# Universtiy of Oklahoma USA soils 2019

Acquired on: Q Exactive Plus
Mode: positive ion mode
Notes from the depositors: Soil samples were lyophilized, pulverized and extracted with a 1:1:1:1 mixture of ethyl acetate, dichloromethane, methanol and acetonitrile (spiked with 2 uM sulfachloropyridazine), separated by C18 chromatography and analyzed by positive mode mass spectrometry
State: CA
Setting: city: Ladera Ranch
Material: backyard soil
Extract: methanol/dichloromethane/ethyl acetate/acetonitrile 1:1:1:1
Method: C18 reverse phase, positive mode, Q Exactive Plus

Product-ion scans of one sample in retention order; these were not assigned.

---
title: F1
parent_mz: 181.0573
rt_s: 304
masses: [56.965,70.942,84.960,97.992,98.976,107.086,111.969,116.002,116.986,121.102,134.996,139.963,140.002,140.068,157.993,158.013,181.058]
heights: [999,55,195,132,575,42,369,87,478,44,382,115,116,49,40,190,144]

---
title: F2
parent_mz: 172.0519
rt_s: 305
masses: [56.965,71.930,72.045,88.953,89.940,107.008,107.951,112.000,121.005,125.961,130.010,130.966,139.015,142.019,144.020,148.977,149.023,153.025]
heights: [396,99,46,200,205,80,214,75,638,163,999,439,186,47,198,525,156,175]

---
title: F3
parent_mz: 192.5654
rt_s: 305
masses: [56.965,103.007,107.007,111.999,121.005,130.010,133.014,139.015,142.020,144.020,149.023,153.026,158.041,167.041]
heights: [297,44,79,96,622,999,44,150,67,263,132,276,60,67]

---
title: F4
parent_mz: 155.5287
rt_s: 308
masses: [72.938,81.070,84.960,90.948,107.008,109.101,113.964,114.966,121.005,130.010,131.974]
heights: [899,41,102,268,67,41,999,43,159,270,260]

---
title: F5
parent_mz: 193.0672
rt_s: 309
masses: [56.965,103.007,107.007,111.999,116.012,121.005,130.010,133.014,139.015,142.019,144.020,149.023,153.026,158.040,167.041]
heights: [306,41,83,74,41,540,999,82,182,135,226,122,265,48,54]

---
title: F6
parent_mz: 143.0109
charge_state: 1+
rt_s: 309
masses: [78.998,97.008,121.966,122.019]
heights: [64,112,55,999]

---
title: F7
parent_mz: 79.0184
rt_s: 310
masses: [51.134,57.850,61.011,63.998,70.447,75.341,79.022]
heights: [26,26,209,589,152,30,999]

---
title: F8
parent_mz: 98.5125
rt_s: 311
masses: [56.965]
heights: [999]

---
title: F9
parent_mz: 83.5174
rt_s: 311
masses: [52.125,56.050,59.357,65.169,69.968]
heights: [128,736,119,134,999]

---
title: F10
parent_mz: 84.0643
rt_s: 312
masses: [56.050]
heights: [999]

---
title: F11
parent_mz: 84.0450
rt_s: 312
masses: [56.050,84.045]
heights: [228,999]

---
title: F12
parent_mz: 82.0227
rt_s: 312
masses: [56.965,79.018]
heights: [999,64]

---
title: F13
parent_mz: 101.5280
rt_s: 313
masses: [56.965,70.013,79.018,88.024]
heights: [999,187,536,163]

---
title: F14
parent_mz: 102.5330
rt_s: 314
masses: [56.965,70.013,79.018,88.024]
heights: [999,79,443,196]

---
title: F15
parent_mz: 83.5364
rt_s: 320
masses: [56.050,59.294,61.256,66.625]
heights: [999,158,155,149]

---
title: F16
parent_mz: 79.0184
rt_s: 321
masses: [61.011,62.019,63.080,63.998,71.020,75.133,79.022]
heights: [156,34,22,537,108,25,999]

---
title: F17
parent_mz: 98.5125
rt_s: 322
masses: [56.965]
heights: [999]

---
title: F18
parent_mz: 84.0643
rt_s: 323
masses: [56.050]
heights: [999]

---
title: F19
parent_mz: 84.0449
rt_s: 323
masses: [56.050,84.045]
heights: [194,999]

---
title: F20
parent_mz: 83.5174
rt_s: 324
masses: [56.050,73.728]
heights: [999,219]

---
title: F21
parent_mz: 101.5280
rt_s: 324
masses: [56.965,70.013,79.018,88.024]
heights: [999,170,528,167]

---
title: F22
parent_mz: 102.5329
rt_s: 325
masses: [56.965,70.013,79.018,88.023]
heights: [999,102,420,171]

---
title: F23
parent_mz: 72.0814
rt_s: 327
masses: [55.018,55.055,57.058,72.081]
heights: [38,378,114,999]

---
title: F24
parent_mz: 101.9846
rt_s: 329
masses: [56.965,70.013,79.018,88.024]
heights: [999,100,498,249]

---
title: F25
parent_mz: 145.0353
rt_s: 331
masses: [60.987,78.998,97.008,121.966,122.019,145.035]
heights: [42,59,106,68,999,164]

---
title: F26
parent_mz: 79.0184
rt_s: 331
masses: [61.011,62.019,63.998,70.772,79.022]
heights: [203,29,453,125,999]

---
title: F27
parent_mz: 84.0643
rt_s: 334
masses: [56.050]
heights: [999]

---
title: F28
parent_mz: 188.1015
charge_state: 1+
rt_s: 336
masses: [56.965,84.960,102.971,120.981,125.986,143.997,167.013]
heights: [69,999,154,44,168,226,41]

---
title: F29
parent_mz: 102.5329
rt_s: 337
masses: [56.965,70.013,79.018,88.023]
heights: [999,90,402,176]

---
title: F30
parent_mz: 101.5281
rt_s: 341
masses: [56.965,70.013,79.018,88.023]
heights: [999,163,508,168]

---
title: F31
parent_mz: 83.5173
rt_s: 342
masses: [55.055,56.050]
heights: [549,999]

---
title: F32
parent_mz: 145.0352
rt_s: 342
masses: [78.998,97.008,121.966,122.019,145.035]
heights: [63,114,100,999,199]

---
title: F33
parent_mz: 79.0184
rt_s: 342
masses: [61.011,63.998,71.655,79.022]
heights: [225,649,35,999]

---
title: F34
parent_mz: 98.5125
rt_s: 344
masses: [56.965]
heights: [999]

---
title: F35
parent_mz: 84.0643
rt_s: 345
masses: [56.050]
heights: [999]

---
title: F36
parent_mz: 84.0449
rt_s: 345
masses: [56.050,84.045]
heights: [240,999]

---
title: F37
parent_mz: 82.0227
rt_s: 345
masses: [56.965,58.086,70.972]
heights: [999,40,176]

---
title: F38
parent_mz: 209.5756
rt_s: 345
masses: [56.965,70.981,84.960,85.964,88.991,95.049,97.992,102.971,105.034,116.002,130.018,139.018,143.997,165.070,176.980,186.965,197.096,204.976]
heights: [999,386,630,100,231,81,328,90,568,240,134,125,95,368,499,685,861,81]

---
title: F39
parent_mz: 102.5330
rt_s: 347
masses: [56.965,70.013,79.018,88.024]
heights: [999,58,426,247]

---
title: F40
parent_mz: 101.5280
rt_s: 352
masses: [56.965,70.013,79.018,88.024]
heights: [999,158,513,171]

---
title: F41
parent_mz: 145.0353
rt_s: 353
masses: [62.930,78.998,97.008,121.966,122.019,145.035]
heights: [44,64,125,111,999,205]

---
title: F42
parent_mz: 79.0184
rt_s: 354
masses: [50.073,56.977,60.682,61.011,63.998,71.020,79.022]
heights: [26,23,24,180,519,59,999]

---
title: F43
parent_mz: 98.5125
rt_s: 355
masses: [56.965,70.066]
heights: [999,45]

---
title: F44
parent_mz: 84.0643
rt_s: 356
masses: [56.050,69.893,69.897]
heights: [999,62,132]

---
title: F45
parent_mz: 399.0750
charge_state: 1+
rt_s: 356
masses: [56.965,84.960,95.049,105.034,149.060,179.001,197.012,215.022,220.028,267.054,371.080,399.074]
heights: [226,106,38,701,620,173,840,232,146,130,177,999]

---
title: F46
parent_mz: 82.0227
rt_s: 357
masses: [56.965,70.033,70.037]
heights: [999,226,167]

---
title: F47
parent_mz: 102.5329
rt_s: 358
masses: [56.966,70.013,79.018,88.023]
heights: [999,60,492,167]

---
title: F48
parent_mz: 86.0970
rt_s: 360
masses: [58.066,69.034,69.070,86.097]
heights: [106,169,239,999]

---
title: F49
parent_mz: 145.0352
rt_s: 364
masses: [62.930,78.998,97.008,121.966,122.019,145.035]
heights: [60,54,136,147,999,232]

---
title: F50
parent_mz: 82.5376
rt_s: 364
masses: [55.055,58.978,61.920]
heights: [999,225,253]

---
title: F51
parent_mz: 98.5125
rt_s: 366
masses: [56.965]
heights: [999]

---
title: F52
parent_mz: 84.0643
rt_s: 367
masses: [56.050]
heights: [999]

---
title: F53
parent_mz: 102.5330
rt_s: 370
masses: [56.966,70.013,79.018,88.024]
heights: [999,119,329,192]

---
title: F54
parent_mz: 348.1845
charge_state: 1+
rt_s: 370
masses: [56.966,213.080,307.157,325.168,343.179,348.184]
heights: [189,71,226,999,287,299]

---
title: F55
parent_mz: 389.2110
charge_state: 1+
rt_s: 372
masses: [56.966,307.157,325.168,343.178,348.184]
heights: [135,191,999,295,288]

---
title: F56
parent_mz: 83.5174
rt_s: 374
masses: [56.050,72.196]
heights: [999,321]

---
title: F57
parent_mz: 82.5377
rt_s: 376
masses: [55.055,61.084,70.097]
heights: [216,126,999]

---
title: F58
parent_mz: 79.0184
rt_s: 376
masses: [61.011,62.019,63.998,71.517,75.101,79.022]
heights: [162,27,529,46,22,999]

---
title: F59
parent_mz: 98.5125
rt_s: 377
masses: [56.965,57.045,70.066]
heights: [999,43,52]

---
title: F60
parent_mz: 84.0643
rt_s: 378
masses: [56.050]
heights: [999]

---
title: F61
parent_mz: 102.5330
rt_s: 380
masses: [56.965,70.013,79.018,88.023]
heights: [999,76,468,181]

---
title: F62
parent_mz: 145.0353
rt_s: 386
masses: [62.930,78.997,97.008,121.966,122.019,145.035]
heights: [102,56,126,246,999,231]

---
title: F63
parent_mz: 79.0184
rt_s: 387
masses: [61.011,62.019,63.110,63.998,66.419,70.009,71.020,71.024,73.323,79.022]
heights: [208,38,21,484,22,21,73,41,22,999]

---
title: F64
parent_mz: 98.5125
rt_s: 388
masses: [56.965,70.066]
heights: [999,53]

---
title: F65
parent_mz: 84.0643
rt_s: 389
masses: [56.050]
heights: [999]

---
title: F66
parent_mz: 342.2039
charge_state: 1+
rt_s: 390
masses: [56.966,69.070,73.068,217.156,269.095,285.855,342.203]
heights: [35,25,21,24,29,19,999]

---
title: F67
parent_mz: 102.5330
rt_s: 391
masses: [56.965,70.013,79.018,88.024]
heights: [999,110,361,189]

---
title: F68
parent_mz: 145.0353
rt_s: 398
masses: [62.930,78.998,84.960,97.008,121.966,122.019,145.035]
heights: [115,55,41,142,257,999,200]

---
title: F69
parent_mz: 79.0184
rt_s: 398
masses: [56.480,61.011,62.019,63.998,70.314,79.022]
heights: [24,221,51,574,174,999]

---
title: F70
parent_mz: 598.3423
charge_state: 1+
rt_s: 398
masses: [56.966,70.073,84.960,102.970,309.137,323.152,327.147,475.287,493.298,511.309,529.320,531.335,534.328,547.329,552.338,557.314,575.324,598.339]
heights: [192,102,999,114,149,81,95,88,320,402,721,146,85,139,186,320,676,328]

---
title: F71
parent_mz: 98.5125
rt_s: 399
masses: [56.965]
heights: [999]

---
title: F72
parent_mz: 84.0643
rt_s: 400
masses: [56.050]
heights: [999]

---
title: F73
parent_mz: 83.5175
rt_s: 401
masses: [52.893,56.050,71.691]
heights: [394,999,444]

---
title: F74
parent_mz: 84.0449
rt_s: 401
masses: [56.050,84.045]
heights: [222,999]
